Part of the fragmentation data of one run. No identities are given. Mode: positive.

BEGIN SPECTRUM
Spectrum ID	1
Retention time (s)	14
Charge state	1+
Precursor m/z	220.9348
# m/e	Abund (%)
203.0532	28
178.0648	6
177.0614	9
164.0296	25
160.0540	12
159.0506	7
120.0035	8
104.9925	19
96.9220	54
92.9810	3
91.9800	3
90.9768	100
82.9451	38
80.9481	11
62.9822	5
END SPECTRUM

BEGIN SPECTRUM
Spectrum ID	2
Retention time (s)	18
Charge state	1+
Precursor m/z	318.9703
# m/e	Abund (%)
204.0564	6
203.0532	100
140.9039	7
138.9069	19
135.0032	18
82.9451	25
80.9481	85
END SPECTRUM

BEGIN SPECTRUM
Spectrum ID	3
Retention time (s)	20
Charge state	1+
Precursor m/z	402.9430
# m/e	Abund (%)
289.0407	3
236.9984	10
235.9850	5
234.9818	100
226.0454	3
224.8764	2
222.8794	16
214.0041	4
213.0000	69
181.9915	4
169.9937	3
169.9863	4
164.9208	62
164.0299	3
162.0503	5
141.9993	2
135.0033	12
132.9877	8
103.0131	2
87.9771	10
82.9452	2
80.9483	7
END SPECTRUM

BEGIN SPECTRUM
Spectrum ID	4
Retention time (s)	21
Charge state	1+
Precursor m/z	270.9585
# m/e	Abund (%)
234.9818	13
225.0348	3
214.0070	3
212.9999	10
203.0530	5
176.0662	3
165.0138	5
136.0067	3
135.0033	100
116.9925	8
104.9925	39
96.9219	3
90.9768	5
82.9451	15
80.9481	65
END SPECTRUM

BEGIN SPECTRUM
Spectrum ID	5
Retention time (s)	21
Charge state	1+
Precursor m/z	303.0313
# m/e	Abund (%)
245.0754	6
191.0405	4
184.9803	9
177.0696	12
177.0627	3
177.0252	3
176.0662	100
135.0033	33
90.9768	6
82.9451	8
80.9481	21
END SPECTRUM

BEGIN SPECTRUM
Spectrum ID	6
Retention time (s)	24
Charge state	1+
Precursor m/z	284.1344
# m/e	Abund (%)
266.8704	8
227.0487	11
226.0455	84
213.2659	8
204.0637	8
181.8347	9
164.9206	22
163.9756	9
158.9964	10
152.0570	62
149.0188	63
148.9648	10
135.0034	10
93.0820	7
90.9768	19
80.9481	100
69.9995	6
62.9822	7
54.0089	5
53.9098	5
END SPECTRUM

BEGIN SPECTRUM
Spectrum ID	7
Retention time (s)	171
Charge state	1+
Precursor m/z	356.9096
# m/e	Abund (%)
303.7584	5
288.9223	22
240.2142	5
220.9349	56
204.0733	5
129.9735	5
117.8828	4
90.9768	100
80.9482	7
63.9799	4
55.0255	4
END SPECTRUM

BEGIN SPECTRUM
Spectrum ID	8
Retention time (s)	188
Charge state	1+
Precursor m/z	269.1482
# m/e	Abund (%)
258.0781	5
210.1187	14
209.1154	100
138.0345	5
130.0741	4
80.9481	8
79.8725	5
57.0650	4
END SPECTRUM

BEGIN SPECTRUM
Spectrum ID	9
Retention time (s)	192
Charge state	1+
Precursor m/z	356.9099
# m/e	Abund (%)
288.9230	24
220.9348	57
131.1021	5
125.9742	5
124.0813	4
100.0700	5
91.8913	5
90.9768	100
70.0564	4
55.0644	4
END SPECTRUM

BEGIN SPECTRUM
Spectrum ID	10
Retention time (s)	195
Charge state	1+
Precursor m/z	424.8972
# m/e	Abund (%)
398.7638	6
352.9281	7
288.9221	29
279.8526	6
276.8141	6
220.9346	51
150.9793	6
125.1612	5
98.0055	6
90.9768	100
70.0976	5
67.9835	5
END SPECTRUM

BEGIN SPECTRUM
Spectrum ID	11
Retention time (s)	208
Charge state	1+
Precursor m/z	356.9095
# m/e	Abund (%)
334.1558	5
288.9221	26
278.1744	5
256.2728	5
238.7886	5
231.1441	5
220.9347	73
141.9891	4
90.9767	100
80.9481	9
78.0255	4
END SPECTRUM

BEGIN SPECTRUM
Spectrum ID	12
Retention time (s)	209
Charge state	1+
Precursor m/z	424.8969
# m/e	Abund (%)
406.2379	5
375.1518	5
355.6505	6
349.2121	5
318.0967	5
305.0233	5
288.9220	18
258.8721	6
220.9348	58
159.0447	5
90.9767	100
82.8681	4
END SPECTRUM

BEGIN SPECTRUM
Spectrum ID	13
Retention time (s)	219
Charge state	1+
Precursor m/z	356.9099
# m/e	Abund (%)
320.8540	3
295.1888	4
288.9222	26
282.8644	3
281.9448	4
257.3122	4
242.2496	4
238.0410	3
220.9348	57
218.2481	3
110.0374	3
90.9767	100
80.9480	3
END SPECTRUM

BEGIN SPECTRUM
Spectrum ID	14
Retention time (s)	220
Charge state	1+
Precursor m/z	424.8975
# m/e	Abund (%)
378.4600	5
376.0822	6
350.3899	5
325.0429	6
288.9220	30
220.9348	62
202.2244	5
121.1645	4
110.8594	5
90.9767	100
69.9324	5
68.9711	4
END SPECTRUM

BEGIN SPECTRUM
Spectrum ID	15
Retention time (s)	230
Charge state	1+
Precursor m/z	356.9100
# m/e	Abund (%)
288.9226	32
221.9384	4
220.9348	77
217.0762	4
205.7807	4
153.9474	3
152.0135	3
144.8972	3
142.1354	4
111.8420	3
111.1434	3
90.9767	100
82.9450	4
80.9481	6
58.0656	3
END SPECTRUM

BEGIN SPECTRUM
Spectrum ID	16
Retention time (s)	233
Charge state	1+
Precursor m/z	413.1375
# m/e	Abund (%)
314.3576	3
305.9151	3
288.9226	8
225.0058	4
220.9348	9
206.0343	4
195.8199	4
156.8775	4
142.9389	100
123.0421	4
103.0394	5
93.9327	3
90.9769	16
89.0601	5
80.9482	14
75.9066	3
63.0830	4
56.8935	3
END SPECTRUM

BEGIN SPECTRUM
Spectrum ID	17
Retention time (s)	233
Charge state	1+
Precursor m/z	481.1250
# m/e	Abund (%)
278.8955	7
229.9494	5
187.2402	6
182.8847	6
175.9546	6
166.8832	5
164.9208	100
142.9388	24
103.9122	7
97.0794	5
93.1213	6
90.9767	19
80.9482	9
54.0409	5
END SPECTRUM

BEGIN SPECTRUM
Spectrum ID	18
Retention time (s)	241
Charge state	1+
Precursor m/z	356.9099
# m/e	Abund (%)
296.2685	4
288.9222	27
271.8864	4
238.1313	4
220.9349	62
180.8632	3
178.0995	4
93.9900	4
90.9768	100
80.9482	4
END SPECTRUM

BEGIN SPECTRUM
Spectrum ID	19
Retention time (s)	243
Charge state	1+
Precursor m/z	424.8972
# m/e	Abund (%)
288.9224	39
223.7638	5
220.9349	64
158.8428	5
126.9214	4
101.0601	10
90.9768	100
80.9480	6
69.0965	4
51.9298	4
END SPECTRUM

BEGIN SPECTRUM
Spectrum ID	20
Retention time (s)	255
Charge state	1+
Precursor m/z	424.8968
# m/e	Abund (%)
349.9254	4
328.2995	4
288.9221	31
273.3058	5
247.2634	4
220.9348	62
217.2271	4
217.1608	5
215.0403	4
90.9767	100
END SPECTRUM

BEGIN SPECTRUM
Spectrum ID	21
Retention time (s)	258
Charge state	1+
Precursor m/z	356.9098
# m/e	Abund (%)
288.9224	27
272.8086	3
260.0221	3
258.9953	3
254.7885	4
234.9186	3
220.9348	63
191.2286	3
123.1525	3
116.0489	3
101.0526	3
90.9768	100
80.9480	4
74.0967	4
54.0016	2
END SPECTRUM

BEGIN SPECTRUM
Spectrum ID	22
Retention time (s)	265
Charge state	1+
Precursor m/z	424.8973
# m/e	Abund (%)
421.8156	4
419.0963	4
390.0132	4
318.8037	4
288.9222	26
220.9349	55
128.1635	4
90.9768	100
89.0122	3
80.9483	7
79.0214	3
END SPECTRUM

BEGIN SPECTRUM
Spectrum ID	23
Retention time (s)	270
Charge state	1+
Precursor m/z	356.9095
# m/e	Abund (%)
288.9224	25
275.7336	3
267.9659	3
220.9348	71
219.0671	3
91.8919	3
90.9768	100
80.9481	6
END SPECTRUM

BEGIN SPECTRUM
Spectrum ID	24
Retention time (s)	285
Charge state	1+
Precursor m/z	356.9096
# m/e	Abund (%)
315.7204	3
288.9218	14
285.0780	3
220.9348	74
165.0509	3
109.0550	2
90.9768	100
80.9481	3
69.0396	2
66.9146	2
63.0036	2
END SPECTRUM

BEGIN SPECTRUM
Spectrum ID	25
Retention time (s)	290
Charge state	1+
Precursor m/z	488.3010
# m/e	Abund (%)
265.9034	4
255.8192	5
226.9521	8
216.9230	11
165.9678	4
158.9641	7
91.8919	8
90.9768	14
80.9481	6
74.0968	100
71.0367	4
58.0130	4
51.0559	4
END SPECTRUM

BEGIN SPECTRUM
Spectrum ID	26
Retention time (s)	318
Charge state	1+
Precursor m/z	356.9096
# m/e	Abund (%)
288.9225	23
274.9252	2
220.9348	59
140.9167	2
96.8687	2
91.8907	4
90.9767	100
82.9451	3
80.9483	5
52.9251	2
END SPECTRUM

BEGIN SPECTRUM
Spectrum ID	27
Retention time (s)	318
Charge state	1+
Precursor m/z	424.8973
# m/e	Abund (%)
411.3812	4
291.1996	4
288.9220	28
281.1066	4
246.7577	3
220.9347	66
193.2393	3
162.1678	3
90.9767	100
80.9483	4
80.8805	3
67.0268	4
52.9829	3
END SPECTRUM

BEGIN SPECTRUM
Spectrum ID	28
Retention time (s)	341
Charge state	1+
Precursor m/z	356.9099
# m/e	Abund (%)
352.2808	3
349.8713	3
340.9458	3
320.2567	7
288.9222	22
245.2614	3
231.8545	3
220.9350	44
106.0868	4
90.9768	100
88.0760	3
82.9452	4
80.9481	3
64.9780	3
END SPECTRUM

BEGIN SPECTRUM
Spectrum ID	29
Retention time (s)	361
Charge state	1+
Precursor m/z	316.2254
# m/e	Abund (%)
316.2249	100
128.9535	6
120.0812	6
90.9768	21
75.9983	6
END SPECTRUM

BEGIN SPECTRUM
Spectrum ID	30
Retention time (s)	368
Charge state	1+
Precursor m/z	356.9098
# m/e	Abund (%)
330.1237	6
288.9226	31
251.2857	6
220.9350	48
201.2350	6
168.9195	8
134.1050	5
109.1017	5
94.0779	5
90.9768	100
80.9482	6
END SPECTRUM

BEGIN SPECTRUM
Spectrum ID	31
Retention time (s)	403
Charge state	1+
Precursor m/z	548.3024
# m/e	Abund (%)
431.0101	3
381.3571	3
345.2386	5
271.8213	3
263.1278	6
135.0807	3
133.0652	13
120.0893	11
119.0858	100
111.0445	5
104.1119	3
95.0491	3
90.9769	6
85.0285	4
84.9343	3
72.9860	3
64.9777	3
END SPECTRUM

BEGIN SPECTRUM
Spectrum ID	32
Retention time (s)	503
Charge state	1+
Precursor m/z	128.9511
# m/e	Abund (%)
113.9640	51
112.9670	4
111.9686	4
110.0203	2
96.0095	7
88.9527	4
87.0042	100
86.0066	8
77.9991	21
END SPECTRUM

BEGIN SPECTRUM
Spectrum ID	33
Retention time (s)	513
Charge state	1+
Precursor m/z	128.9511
# m/e	Abund (%)
113.9640	47
111.9686	3
100.0245	2
96.0095	8
88.9528	8
87.0555	3
87.0042	100
86.0066	7
77.9991	18
END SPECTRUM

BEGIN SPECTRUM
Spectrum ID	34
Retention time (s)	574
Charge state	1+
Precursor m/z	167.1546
# m/e	Abund (%)
167.1545	11
143.9971	5
128.0195	3
125.9866	5
120.9810	2
102.9705	12
84.9599	100
END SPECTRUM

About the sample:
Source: Homo sapiens
Instrument: Q Exactive
Material: serum
Title: U19 T1000 Serum Untargeted Metabolomics
